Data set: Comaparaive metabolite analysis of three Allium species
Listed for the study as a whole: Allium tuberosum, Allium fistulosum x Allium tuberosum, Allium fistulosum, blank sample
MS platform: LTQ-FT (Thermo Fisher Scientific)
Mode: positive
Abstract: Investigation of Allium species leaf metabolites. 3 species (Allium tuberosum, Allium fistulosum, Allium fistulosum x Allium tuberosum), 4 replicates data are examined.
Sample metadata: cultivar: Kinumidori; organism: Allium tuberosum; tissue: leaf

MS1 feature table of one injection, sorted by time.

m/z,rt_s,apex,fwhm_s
505.099,1767,1.9e4,19
540.947,1769,5.3e4,37
532.184,1769,4.4e4,7
266.233,1769,3.2e4,22
454.265,1769,2.9e4,7
558.920,1769,2.4e4,23
419.227,1770,8.2e4,8
282.101,1770,7.6e4,38
223.064,1770,4.0e4,17
269.808,1770,2.0e4,55
391.285,1770,1.6e4,10
249.206,1772,3.8e4,44
553.301,1772,2.3e4,13
463.130,1772,2.1e4,40
340.194,1774,7.0e4,7
697.183,1774,3.9e4,10
142.097,1774,3.9e4,23
1012.011,1774,3.7e4,10
420.223,1774,3.4e4,8
362.017,1774,2.9e4,7
376.032,1774,2.2e4,55
541.173,1774,2.1e4,10
625.230,1775,2.3e4,24
537.149,1775,2.1e4,70
818.914,1775,1.6e4,32
578.813,1775,1.6e4,17
610.294,1777,3.8e4,178
142.098,1777,3.5e4,13
588.337,1777,1.6e4,13
618.020,1780,6.2e4,7
610.304,1780,1.9e4,19
316.096,1782,2.0e4,17
787.317,1784,1.1e5,9
258.088,1786,9.7e4,14
164.028,1786,7.7e4,11
811.323,1786,4.2e4,9
533.199,1786,2.9e4,16
811.377,1786,2.8e4,43
204.049,1788,7.2e4,16
325.045,1788,6.4e4,14
